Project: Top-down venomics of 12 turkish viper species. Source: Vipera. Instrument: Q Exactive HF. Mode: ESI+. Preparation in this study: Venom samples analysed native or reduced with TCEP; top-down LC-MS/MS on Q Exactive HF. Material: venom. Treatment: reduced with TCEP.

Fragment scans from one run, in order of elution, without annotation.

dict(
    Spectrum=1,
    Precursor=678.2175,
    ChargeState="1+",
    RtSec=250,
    data={159.0207: 0.087, 161.0363: 0.262, 177.0312: 0.294, 233.0574: 1.000, 234.0607: 0.051, 249.0523: 0.245, 303.3296: 0.097, 407.1366: 0.055, 453.1421: 0.162, 678.2171: 0.696}
)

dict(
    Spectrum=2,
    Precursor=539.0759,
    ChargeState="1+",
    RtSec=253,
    data={216.9939: 0.147, 235.0045: 0.262, 289.0149: 1.000, 290.0182: 0.058, 307.0254: 0.916, 308.0288: 0.055, 330.0415: 0.052, 467.0546: 0.021}
)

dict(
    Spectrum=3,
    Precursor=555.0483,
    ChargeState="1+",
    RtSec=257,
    data={219.0269: 0.057, 233.0575: 0.068, 250.9768: 0.065, 251.0680: 1.000, 252.0714: 0.070, 291.0479: 0.314, 304.9873: 0.292, 305.0096: 0.078, 323.0202: 0.169, 483.0491: 0.076}
)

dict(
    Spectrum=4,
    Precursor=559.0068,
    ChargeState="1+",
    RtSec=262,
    data={174.9979: 0.197, 247.0190: 0.161, 265.0294: 1.000, 312.9951: 0.199, 328.9901: 0.214, 331.0057: 0.399, 344.9673: 0.231, 367.0058: 0.164, 380.9673: 0.129, 540.9962: 0.162}
)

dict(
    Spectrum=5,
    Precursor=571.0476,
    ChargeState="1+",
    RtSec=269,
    data={216.9561: 0.120, 216.9583: 0.086, 216.9660: 0.090, 216.9938: 0.175, 235.0044: 0.312, 251.0679: 0.129, 289.0148: 1.000, 307.0254: 0.906, 338.9974: 0.152, 339.9774: 0.081}
)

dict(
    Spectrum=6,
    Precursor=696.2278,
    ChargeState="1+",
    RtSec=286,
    data={84.0450: 0.038, 159.0918: 0.040, 175.0867: 0.092, 203.0816: 0.088, 221.0923: 0.062, 233.0575: 0.074, 251.0680: 1.000, 252.0714: 0.087, 303.3305: 0.061, 411.1300: 0.038}
)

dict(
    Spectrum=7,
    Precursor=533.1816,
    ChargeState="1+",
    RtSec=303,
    data={110.0716: 0.181, 176.0819: 0.113, 204.0768: 0.050, 221.1033: 0.782, 222.1067: 0.046, 249.0982: 1.000, 250.1015: 0.083, 324.1123: 0.055, 352.1073: 0.287, 533.1814: 0.058}
)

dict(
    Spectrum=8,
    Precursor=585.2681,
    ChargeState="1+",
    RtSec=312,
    data={303.3295: 0.055, 337.1845: 0.092, 339.1639: 0.081, 383.1900: 0.277, 468.2252: 0.127, 470.2045: 0.085, 514.2307: 0.590, 515.2338: 0.106, 541.2417: 0.059, 585.2676: 1.000}
)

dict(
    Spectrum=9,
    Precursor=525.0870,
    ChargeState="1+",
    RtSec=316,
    data={129.1024: 0.097, 233.0574: 0.148, 251.0679: 1.000, 257.0154: 0.057, 291.0479: 0.059, 292.0486: 0.065, 293.0453: 0.069, 329.0365: 0.063, 347.0471: 0.108, 507.0761: 0.087}
)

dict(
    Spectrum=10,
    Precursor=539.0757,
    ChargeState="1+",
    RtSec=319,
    data={84.0813: 0.063, 129.1024: 0.150, 216.9938: 0.151, 235.0044: 0.274, 289.0148: 1.000, 290.0182: 0.056, 307.0254: 0.848, 308.0288: 0.049, 310.1763: 0.035, 330.0413: 0.053}
)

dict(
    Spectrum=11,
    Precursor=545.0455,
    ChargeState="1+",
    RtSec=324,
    data={161.0363: 0.132, 223.0108: 0.304, 233.0575: 0.277, 251.0680: 0.199, 295.0318: 1.000, 312.9950: 0.173, 313.0298: 0.138, 331.0057: 0.208, 447.0237: 0.145, 509.0243: 0.155}
)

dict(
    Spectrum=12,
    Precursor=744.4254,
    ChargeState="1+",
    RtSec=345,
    data={84.0814: 0.268, 86.0970: 0.507, 129.1024: 1.000, 200.1395: 0.311, 215.1392: 0.296, 243.1340: 0.942, 303.3303: 0.096, 318.1773: 0.133, 356.2180: 0.252, 389.2142: 0.117}
)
